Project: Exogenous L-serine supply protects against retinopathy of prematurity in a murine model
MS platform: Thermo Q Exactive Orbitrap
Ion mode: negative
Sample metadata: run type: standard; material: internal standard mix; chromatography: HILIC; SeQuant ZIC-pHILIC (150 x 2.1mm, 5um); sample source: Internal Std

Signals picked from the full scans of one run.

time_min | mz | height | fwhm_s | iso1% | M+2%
12.80 | 292.8936 | 2.1e4 | 12 | - | -
12.80 | 134.9144 | 1.9e4 | 15 | - | -
12.80 | 152.9160 | 1.9e4 | 16 | - | -
12.80 | 334.8687 | 1.6e4 | 13 | - | -
12.80 | 185.8912 | 1.5e4 | 15 | - | -
12.80 | 98.9364 | 1.2e4 | 13 | - | -
12.80 | 275.0872 | 1.1e4 | 8 | - | -
12.80 | 88.4879 | 1.1e4 | 18 | - | -
12.80 | 100.6787 | 1.0e4 | 13 | - | -
12.80 | 187.8894 | 9.8e3 | 11 | - | -
12.80 | 115.5752 | 9.4e3 | 12 | - | -
12.80 | 198.9260 | 7.9e3 | 12 | - | -
12.80 | 157.3125 | 7.2e3 | 12 | - | -
12.80 | 235.1690 | 7.0e3 | 33 | - | -
12.80 | 69.8899 | 6.1e3 | 16 | - | -
12.80 | 172.9303 | 6.1e3 | 7 | - | -
12.80 | 489.8750 | 6.0e3 | 12 | - | -
12.80 | 88.4891 | 6.0e3 | 12 | - | -
12.80 | 74.3692 | 5.8e3 | 12 | - | -
12.80 | 79.5602 | 5.6e3 | 15 | - | -
12.83 | 374.8517 | 1.8e4 | 12 | - | -
12.83 | 84.6998 | 1.6e4 | 15 | - | -
12.83 | 179.8811 | 1.6e4 | 16 | - | -
12.83 | 276.8748 | 1.4e4 | 13 | - | -
12.83 | 78.3834 | 1.2e4 | 11 | - | -
12.83 | 221.9230 | 1.2e4 | 22 | - | -
12.83 | 223.7970 | 1.0e4 | 19 | - | -
12.83 | 353.9475 | 9.8e3 | 22 | - | -
12.83 | 218.9122 | 9.5e3 | 13 | - | -
12.83 | 84.6991 | 9.2e3 | 19 | - | -
12.83 | 279.6635 | 8.8e3 | 14 | - | -
12.83 | 69.9164 | 8.3e3 | 13 | - | -
12.83 | 96.6941 | 7.2e3 | 12 | - | -
12.83 | 90.5218 | 6.7e3 | 19 | - | -
12.83 | 97.2237 | 6.6e3 | 12 | - | -
12.83 | 83.8191 | 6.6e3 | 16 | - | -
12.83 | 396.8235 | 6.4e3 | 8 | - | -
12.83 | 85.7496 | 6.3e3 | 6 | - | -
12.83 | 81.9518 | 6.1e3 | 11 | - | -
12.85 | 247.0294 | 1.8e4 | 11 | - | -
12.85 | 98.9721 | 1.4e4 | 15 | - | -
12.85 | 174.9775 | 1.0e4 | 19 | - | -
12.85 | 462.2978 | 1.0e4 | 13 | - | -
12.85 | 178.9112 | 8.7e3 | 13 | - | -
12.85 | 226.5273 | 7.8e3 | 10 | - | -
12.85 | 96.6932 | 7.6e3 | 13 | - | -
12.85 | 237.8819 | 7.3e3 | 9 | - | -
12.85 | 906.0953 | 7.2e3 | 13 | - | -
12.85 | 101.0050 | 6.8e3 | 24 | - | -
12.85 | 356.8411 | 6.4e3 | 13 | - | -
12.87 | 456.8066 | 2.2e4 | 15 | - | -
12.87 | 472.7803 | 1.3e4 | 13 | - | -
12.87 | 88.4874 | 1.2e4 | 13 | - | -
12.87 | 238.8784 | 1.2e4 | 12 | - | -
12.87 | 337.9047 | 1.0e4 | 38 | - | -
12.87 | 256.8889 | 9.6e3 | 12 | - | -
12.87 | 69.9159 | 9.2e3 | 20 | - | -
12.87 | 134.0400 | 9.0e3 | 16 | - | -
12.87 | 157.3111 | 8.1e3 | 17 | - | -
12.87 | 217.9072 | 8.1e3 | 13 | - | -
12.87 | 629.2381 | 7.6e3 | 19 | - | -
12.87 | 187.2126 | 7.5e3 | 19 | - | -
12.87 | 276.8409 | 7.5e3 | 11 | - | -
12.87 | 283.8001 | 7.3e3 | 66 | - | -
12.87 | 423.1505 | 7.0e3 | 19 | - | -
12.87 | 220.1774 | 6.6e3 | 19 | - | -
12.87 | 282.2507 | 6.6e3 | 34 | - | -
12.87 | 310.8595 | 6.4e3 | 12 | - | -
12.87 | 191.1063 | 6.3e3 | 9 | - | -
12.87 | 87.7473 | 6.1e3 | 19 | - | -
12.87 | 185.1103 | 6.0e3 | 60 | - | -
12.89 | 294.8854 | 2.1e4 | 16 | - | -
12.89 | 450.7896 | 1.4e4 | 11 | - | -
12.89 | 338.8531 | 1.3e4 | 15 | - | -
12.89 | 332.8362 | 9.9e3 | 11 | - | -
12.89 | 100.6793 | 8.3e3 | 17 | - | -
12.89 | 96.8894 | 8.1e3 | 16 | - | -
12.89 | 353.9507 | 7.5e3 | 9 | - | -
12.89 | 115.5761 | 6.9e3 | 20 | - | -
12.89 | 78.3521 | 6.7e3 | 31 | - | -
12.89 | 95.9507 | 6.7e3 | 16 | - | -
12.89 | 121.9673 | 5.9e3 | 9 | - | -
12.89 | 78.4140 | 5.9e3 | 16 | - | -
12.91 | 232.8730 | 1.3e4 | 13 | - | -
12.91 | 78.3838 | 1.1e4 | 18 | - | -
12.91 | 314.8598 | 9.0e3 | 9 | - | -
12.91 | 100.9587 | 8.4e3 | 12 | - | -
12.91 | 69.9169 | 8.0e3 | 8 | - | -
12.91 | 255.9019 | 7.9e3 | 19 | - | -
12.91 | 489.8633 | 7.3e3 | 8 | - | -
12.91 | 684.1904 | 7.1e3 | 11 | - | -
12.91 | 128.9377 | 6.3e3 | 11 | - | -
12.91 | 260.8383 | 6.1e3 | 11 | - | -
12.91 | 78.3845 | 6.1e3 | 31 | - | -
12.91 | 69.8905 | 5.8e3 | 15 | - | -
12.91 | 414.8347 | 5.7e3 | 13 | - | -
12.91 | 88.8877 | 5.7e3 | 16 | - | -
12.94 | 352.8314 | 2.4e4 | 15 | - | -
12.94 | 330.8498 | 1.2e4 | 16 | - | -
12.94 | 285.0093 | 9.6e3 | 17 | - | -
12.94 | 574.9078 | 9.3e3 | 9 | - | -
12.94 | 197.8839 | 7.0e3 | 13 | - | -
12.94 | 279.6653 | 6.5e3 | 7 | - | -
12.94 | 297.7670 | 5.9e3 | 56 | - | -
12.94 | 92.6899 | 5.9e3 | 13 | - | -
12.94 | 226.5283 | 5.7e3 | 8 | - | -
12.96 | 238.8901 | 1.1e4 | 8 | - | -
12.98 | 336.8670 | 1.8e4 | 7 | - | -
12.98 | 505.9870 | 1.0e4 | 18 | - | -
12.98 | 158.9330 | 6.3e3 | 18 | - | -
13.00 | 274.8711 | 1.4e4 | 25 | - | -
13.00 | 356.9886 | 9.2e3 | 8 | - | -
13.00 | 238.8995 | 9.2e3 | 37 | - | -
13.00 | 336.8765 | 8.1e3 | 8 | - | -
13.00 | 276.8845 | 7.2e3 | 19 | - | -
13.00 | 232.8916 | 6.6e3 | 14 | - | -
13.00 | 314.8945 | 6.3e3 | 6 | - | -
13.00 | 96.9853 | 6.1e3 | 41 | - | -
13.03 | 330.8910 | 1.7e4 | 12 | - | -
13.03 | 259.9600 | 1.6e4 | 19 | - | -
13.03 | 253.9131 | 1.2e4 | 12 | - | -
13.03 | 439.0748 | 1.0e4 | 16 | - | -
13.03 | 271.9237 | 1.0e4 | 7 | - | -
13.03 | 186.9634 | 9.4e3 | 11 | - | -
13.03 | 312.9710 | 8.0e3 | 8 | - | -
13.03 | 178.8828 | 8.0e3 | 22 | - | -
13.03 | 272.9204 | 7.3e3 | 6 | - | -
13.03 | 426.8784 | 6.8e3 | 18 | - | -
13.03 | 379.9190 | 6.3e3 | 7 | - | -
13.05 | 236.9014 | 3.3e4 | 23 | - | -
13.05 | 314.8789 | 2.7e4 | 19 | - | -
13.05 | 156.9348 | 1.6e4 | 27 | - | -
13.05 | 198.9164 | 1.2e4 | 39 | - | -
13.05 | 313.0029 | 1.0e4 | 30 | - | -
13.05 | 423.1598 | 9.5e3 | 11 | - | -
13.05 | 409.1441 | 8.5e3 | 15 | - | -
13.05 | 198.9528 | 7.9e3 | 80 | - | -
13.05 | 210.9709 | 7.3e3 | 16 | - | -
13.05 | 314.9041 | 6.8e3 | 17 | - | -
13.05 | 374.8453 | 6.0e3 | 14 | - | -
13.07 | 194.9450 | 3.5e4 | 19 | - | -
13.07 | 259.0212 | 3.5e4 | 14 | - | -
13.07 | 287.9520 | 9.9e3 | 11 | - | -
13.07 | 366.9256 | 8.8e3 | 10 | - | -
13.07 | 353.0033 | 8.5e3 | 10 | - | -
13.07 | 296.8682 | 7.1e3 | 23 | - | -
13.07 | 437.1752 | 6.4e3 | 17 | - | -
13.07 | 232.9511 | 6.4e3 | 12 | - | -
13.07 | 171.9091 | 6.2e3 | 11 | - | -
13.07 | 379.9282 | 5.9e3 | 23 | - | -
13.07 | 402.0097 | 5.7e3 | 17 | - | -
13.10 | 173.0077 | 3.7e4 | 11 | - | -
13.10 | 259.9694 | 3.5e4 | 17 | - | -
13.10 | 196.8934 | 3.4e4 | 22 | - | -
13.10 | 176.9345 | 3.0e4 | 19 | - | -
13.10 | 386.0322 | 2.8e4 | 10 | - | -
13.10 | 297.9543 | 2.8e4 | 15 | - | -
13.10 | 129.0178 | 1.9e4 | 15 | - | -
13.10 | 154.9735 | 1.6e4 | 11 | - | -
13.10 | 262.9520 | 1.6e4 | 22 | - | -
13.10 | 303.0116 | 1.2e4 | 12 | - | -
13.10 | 279.9437 | 9.6e3 | 8 | - | -
13.10 | 281.0298 | 9.1e3 | 12 | - | -
13.10 | 357.9462 | 9.0e3 | 17 | - | -
13.10 | 340.9292 | 8.5e3 | 30 | - | -
13.10 | 195.9907 | 7.7e3 | 15 | - | -
13.10 | 275.9434 | 6.4e3 | 17 | - | -
13.10 | 114.9003 | 6.4e3 | 73 | - | -
13.10 | 219.9768 | 6.3e3 | 12 | - | -
13.10 | 254.9898 | 6.2e3 | 8 | - | -
13.10 | 340.9964 | 5.7e3 | 11 | - | -
13.12 | 237.9874 | 3.3e4 | 15 | - | -
13.12 | 163.0611 | 2.8e4 | 22 | - | -
13.12 | 157.0505 | 1.8e4 | 17 | - | -
13.12 | 175.0610 | 1.1e4 | 22 | - | -
13.12 | 202.0721 | 9.2e3 | 7 | - | -
13.12 | 247.0559 | 8.9e3 | 10 | - | -
13.12 | 184.9842 | 8.6e3 | 25 | - | -
13.12 | 161.9923 | 8.6e3 | 19 | - | -
13.12 | 172.0614 | 7.9e3 | 22 | - | -
13.12 | 187.0612 | 7.9e3 | 8 | - | -
13.12 | 121.0393 | 7.3e3 | 27 | - | -
13.12 | 116.0240 | 7.2e3 | 21 | - | -
13.12 | 319.9361 | 6.7e3 | 18 | - | -
13.12 | 184.0614 | 6.3e3 | 19 | - | -
13.12 | 399.9023 | 6.0e3 | 18 | - | -
13.12 | 173.0818 | 5.6e3 | 19 | - | -
13.14 | 209.0289 | 3.0e4 | 36 | - | -
13.14 | 140.9814 | 2.0e4 | 8 | - | -
13.14 | 149.0076 | 1.2e4 | 43 | - | -
13.14 | 95.9747 | 7.6e3 | 37 | - | -
13.14 | 179.0182 | 6.4e3 | 29 | - | -
13.14 | 390.9802 | 6.0e3 | 25 | - | -
13.16 | 336.0148 | 5.8e3 | 10 | - | -
13.19 | 147.0283 | 1.4e4 | 19 | - | -
13.19 | 78.9452 | 6.5e3 | 32 | - | -
13.19 | 183.0100 | 6.4e3 | 17 | - | -
13.19 | 355.9317 | 6.1e3 | 26 | - | -
13.19 | 435.1243 | 5.6e3 | 22 | - | -
13.21 | 235.9119 | 2.1e4 | 36 | 21 | -
13.21 | 176.9423 | 1.2e4 | 43 | - | -
13.21 | 163.0233 | 9.0e3 | 36 | - | -
13.21 | 262.0557 | 6.5e3 | 8 | - | -
13.21 | 239.9698 | 6.1e3 | 23 | - | -
13.23 | 94.9963 | 2.1e4 | 32 | - | -
13.23 | 500.1505 | 8.3e3 | 30 | - | -
13.23 | 341.2051 | 7.7e3 | 39 | - | -
13.23 | 198.0771 | 6.4e3 | 22 | - | -
13.23 | 160.0501 | 5.7e3 | 29 | - | -
13.26 | 253.9226 | 1.9e4 | 36 | - | -
13.26 | 294.8792 | 1.7e4 | 37 | - | -
13.26 | 198.9818 | 1.3e4 | 33 | - | -
13.26 | 246.9488 | 1.2e4 | 40 | - | -
13.26 | 236.9091 | 1.2e4 | 39 | - | -
13.26 | 390.8672 | 1.1e4 | 35 | - | -
13.26 | 372.8564 | 8.2e3 | 26 | - | -
13.26 | 161.0440 | 6.2e3 | 36 | - | -
13.28 | 261.0716 | 1.4e4 | 12 | - | -
13.28 | 348.9106 | 1.4e4 | 26 | - | -
13.28 | 313.8894 | 1.1e4 | 32 | - | -
13.28 | 258.9488 | 1.1e4 | 46 | - | -
13.28 | 189.0390 | 1.0e4 | 21 | - | -
13.28 | 183.0101 | 8.2e3 | 42 | - | -
13.30 | 176.9497 | 7.0e3 | 29 | - | -
13.32 | 276.8940 | 1.5e4 | 54 | - | -
13.32 | 254.9198 | 1.2e4 | 35 | - | -
13.32 | 577.1252 | 8.0e3 | 29 | - | -
13.32 | 323.1673 | 6.5e3 | 36 | - | -
13.32 | 238.9091 | 6.3e3 | 33 | - | -
13.32 | 76.9565 | 6.1e3 | 36 | - | -
13.35 | 125.8989 | 3.4e4 | 98 | - | -
13.35 | 425.0792 | 1.8e4 | 11 | - | -
13.35 | 175.9450 | 1.8e4 | 43 | - | -
13.35 | 327.1898 | 7.8e3 | 33 | - | -
13.35 | 187.0234 | 6.8e3 | 8 | - | -
13.35 | 213.0107 | 5.6e3 | 10 | - | -
13.37 | 216.9271 | 2.9e4 | 47 | - | -
13.37 | 513.1639 | 2.7e4 | 65 | - | -
13.37 | 116.9815 | 1.4e4 | 32 | - | -
13.37 | 152.9256 | 1.2e4 | 126 | - | -
13.37 | 314.8867 | 8.6e3 | 25 | - | -
13.37 | 149.0454 | 7.5e3 | 10 | - | -
13.37 | 190.0343 | 6.1e3 | 54 | - | -
13.37 | 345.1291 | 5.8e3 | 57 | - | -
13.39 | 156.9414 | 9.7e3 | 35 | - | -
13.39 | 299.1476 | 9.5e3 | 54 | - | -
13.39 | 137.9391 | 6.8e3 | 51 | - | -
13.39 | 309.1518 | 5.7e3 | 56 | - | -
13.42 | 408.8776 | 8.4e3 | 25 | - | -
13.44 | 471.1169 | 1.7e4 | 33 | 16 | -
13.44 | 132.8664 | 9.5e3 | 41 | - | -
13.44 | 136.9607 | 9.0e3 | 28 | - | -
13.44 | 563.1094 | 7.6e3 | 33 | - | -
13.44 | 134.8634 | 6.7e3 | 21 | - | -
13.44 | 337.1830 | 5.6e3 | 33 | - | -
13.46 | 175.0234 | 2.7e4 | 12 | - | -
13.46 | 205.0339 | 2.7e4 | 18 | - | -
13.46 | 94.9627 | 2.2e4 | 36 | - | -
13.46 | 146.0443 | 1.5e4 | 76 | - | -
13.46 | 214.9381 | 9.4e3 | 26 | - | -
13.46 | 132.0287 | 8.4e3 | 48 | - | -
13.46 | 313.1742 | 8.4e3 | 23 | - | -
13.46 | 157.0127 | 8.2e3 | 11 | - | -
13.46 | 172.9152 | 7.9e3 | 15 | - | -
13.46 | 514.1660 | 7.7e3 | 24 | - | -
13.46 | 293.1782 | 7.1e3 | 39 | - | -
13.46 | 336.8861 | 6.0e3 | 35 | - | -
13.49 | 236.9201 | 1.1e4 | 26 | - | -
13.51 | 156.9428 | 1.7e4 | 19 | - | -
13.51 | 205.0705 | 8.9e3 | 46 | - | -
13.51 | 193.0339 | 7.7e3 | 48 | - | -
13.53 | 419.0871 | 1.7e4 | 44 | 34 | -
13.53 | 267.0710 | 1.2e4 | 52 | - | -
13.53 | 177.0389 | 6.2e3 | 70 | - | -
13.53 | 198.9898 | 5.9e3 | 19 | - | -
13.55 | 78.3836 | 6.1e3 | 47 | - | -
13.60 | 172.0614 | 2.1e4 | 33 | - | -
13.60 | 94.9958 | 2.1e4 | 7 | - | -
13.60 | 202.0720 | 1.8e4 | 75 | - | -
13.60 | 89.0132 | 9.9e3 | 25 | - | -
13.60 | 106.0593 | 9.7e3 | 29 | - | -
13.60 | 135.0298 | 9.3e3 | 40 | - | -
13.60 | 164.0451 | 8.5e3 | 80 | - | -
13.60 | 229.0830 | 6.9e3 | 26 | - | -
13.63 | 633.1254 | 2.9e4 | 11 | 25 | -
13.63 | 184.0614 | 1.4e4 | 70 | - | -
13.63 | 225.0880 | 1.3e4 | 10 | - | -
13.63 | 183.0662 | 1.1e4 | 19 | - | -
13.63 | 93.0082 | 1.0e4 | 10 | - | -
13.63 | 137.0342 | 9.4e3 | 15 | - | -
13.63 | 252.0990 | 6.7e3 | 28 | - | -
13.63 | 112.0390 | 6.5e3 | 93 | - | -
13.63 | 240.0878 | 6.0e3 | 13 | - | -
13.63 | 84.7000 | 6.0e3 | 52 | - | -
13.65 | 294.9921 | 1.3e4 | 26 | - | -
13.65 | 655.1078 | 9.6e3 | 10 | - | -
13.65 | 121.0029 | 5.7e3 | 30 | - | -
13.67 | 110.0346 | 3.1e4 | 79 | - | -
13.67 | 161.0818 | 8.7e3 | 44 | - | -
13.67 | 230.1034 | 8.2e3 | 14 | - | -
13.67 | 199.0610 | 5.6e3 | 11 | - | -
13.70 | 186.0771 | 3.1e4 | 72 | - | -
13.70 | 150.0658 | 2.6e4 | 72 | - | -
13.70 | 82.0398 | 2.3e4 | 17 | - | -
13.70 | 175.0611 | 2.3e4 | 18 | - | -
13.70 | 123.0549 | 2.2e4 | 73 | - | -
13.70 | 173.0076 | 2.1e4 | 37 | - | -
13.70 | 124.0502 | 2.0e4 | 72 | - | -
13.70 | 108.0189 | 2.0e4 | 15 | - | -
13.70 | 149.0454 | 1.9e4 | 36 | - | -
13.70 | 95.0237 | 1.9e4 | 17 | - | -
13.70 | 198.0771 | 1.8e4 | 13 | - | -
13.70 | 213.0881 | 1.3e4 | 39 | - | -
13.70 | 158.0457 | 1.2e4 | 37 | - | -
13.70 | 119.0235 | 1.2e4 | 25 | - | -
13.70 | 161.0455 | 1.2e4 | 15 | - | -
13.70 | 133.0392 | 1.1e4 | 14 | - | -
13.70 | 214.0720 | 1.1e4 | 17 | - | -
13.70 | 228.0877 | 1.0e4 | 13 | - | -
13.70 | 108.0553 | 9.5e3 | 14 | - | -
13.70 | 156.0552 | 9.2e3 | 19 | - | -
13.70 | 135.0549 | 8.8e3 | 72 | - | -
13.70 | 160.0612 | 8.8e3 | 11 | - | -
13.70 | 196.0614 | 8.4e3 | 10 | - | -
13.70 | 162.0770 | 7.8e3 | 35 | - | -
13.70 | 151.0611 | 7.8e3 | 72 | - | -
13.70 | 137.0454 | 7.5e3 | 18 | - | -
13.70 | 84.0190 | 6.7e3 | 10 | - | -
13.70 | 241.0829 | 6.7e3 | 10 | - | -
13.70 | 94.0285 | 6.5e3 | 75 | - | -
13.70 | 158.0709 | 6.3e3 | 28 | - | -
13.70 | 99.0186 | 6.3e3 | 32 | - | -
13.70 | 143.0348 | 6.2e3 | 26 | - | -
13.70 | 84.7015 | 5.6e3 | 10 | - | -
13.72 | 182.0573 | 1.3e4 | 19 | - | -
13.72 | 244.0578 | 8.2e3 | 29 | - | -
13.72 | 227.0045 | 6.2e3 | 64 | - | -
13.72 | 223.0724 | 5.5e3 | 14 | - | -
13.74 | 147.0283 | 1.9e4 | 57 | - | -
13.74 | 179.0544 | 1.4e4 | 8 | - | -
13.74 | 191.0661 | 1.4e4 | 15 | - | -
13.74 | 167.0560 | 5.7e3 | 48 | - | -
13.74 | 500.1507 | 5.7e3 | 19 | - | -
13.76 | 80.9639 | 3.5e4 | 287 | - | -
13.76 | 87.0075 | 1.4e4 | 40 | - | -
13.79 | 225.0980 | 1.3e4 | 10 | - | -
13.81 | 274.9051 | 1.2e4 | 149 | - | -
13.81 | 172.9162 | 8.3e3 | 10 | - | -
13.81 | 118.9501 | 7.0e3 | 71 | - | -
13.81 | 118.9926 | 6.0e3 | 10 | - | -
13.83 | 117.0179 | 2.1e4 | 11 | - | -
13.83 | 192.9182 | 1.1e4 | 146 | - | -
13.83 | 272.8685 | 5.8e3 | 77 | - | -
13.86 | 94.9959 | 2.5e4 | 25 | - | -
13.86 | 156.9426 | 2.4e4 | 17 | - | -
13.86 | 221.0588 | 1.8e4 | 12 | - | -
13.86 | 191.0659 | 1.3e4 | 10 | - | -
13.86 | 119.0390 | 7.4e3 | 55 | - | -
13.86 | 159.0297 | 6.6e3 | 68 | - | -
13.86 | 161.0077 | 5.6e3 | 8 | - | -
13.88 | 158.9426 | 9.5e3 | 102 | - | -
13.88 | 112.0107 | 7.6e3 | 25 | - | -
13.88 | 113.0342 | 6.2e3 | 73 | - | -
13.88 | 196.9086 | 5.9e3 | 32 | - | -
13.92 | 82.0285 | 2.1e4 | 98 | - | -
13.92 | 190.9697 | 1.1e4 | 23 | - | -
13.92 | 109.9903 | 5.5e3 | 18 | - | -
13.95 | 120.0189 | 2.9e4 | 117 | - | -
13.95 | 162.0658 | 2.3e4 | 70 | - | -
13.95 | 201.0768 | 1.6e4 | 12 | - | -
13.95 | 161.0454 | 1.3e4 | 10 | - | -
13.95 | 111.0550 | 9.3e3 | 39 | - | -
13.95 | 119.0600 | 8.5e3 | 79 | - | -
13.95 | 243.0986 | 8.3e3 | 25 | - | -
13.95 | 218.1034 | 7.5e3 | 39 | - | -
13.95 | 199.0611 | 7.1e3 | 50 | - | -
13.95 | 241.0829 | 6.5e3 | 66 | - | -
13.97 | 241.0581 | 1.6e4 | 25 | - | -
14.02 | 112.0502 | 6.9e3 | 35 | - | -
14.02 | 196.9030 | 6.5e3 | 25 | - | -
14.04 | 78.3836 | 7.1e3 | 22 | - | -
14.04 | 136.0137 | 5.8e3 | 55 | - | -
14.06 | 172.9150 | 1.4e4 | 17 | - | -
14.06 | 76.9563 | 7.3e3 | 19 | - | -
14.06 | 154.9106 | 6.9e3 | 37 | - | -
14.09 | 161.0455 | 1.0e4 | 10 | - | -
14.09 | 203.0184 | 7.8e3 | 15 | - | -
14.09 | 190.9712 | 7.8e3 | 36 | - | -
14.09 | 258.9021 | 6.9e3 | 124 | - | -
14.09 | 140.0450 | 6.8e3 | 39 | - | -
14.11 | 94.9625 | 2.3e4 | 11 | - | -
14.11 | 196.9274 | 2.1e4 | 98 | - | -
14.11 | 284.0553 | 8.7e3 | 11 | - | -
14.11 | 118.9917 | 7.4e3 | 28 | - | -
14.13 | 124.0059 | 1.1e4 | 185 | - | -
14.13 | 166.0606 | 9.0e3 | 7 | - | -
14.13 | 146.0539 | 7.4e3 | 12 | - | -
14.13 | 127.0498 | 6.7e3 | 54 | - | -
14.15 | 156.9428 | 3.0e4 | 15 | - | -
14.15 | 256.8944 | 1.5e4 | 145 | - | -
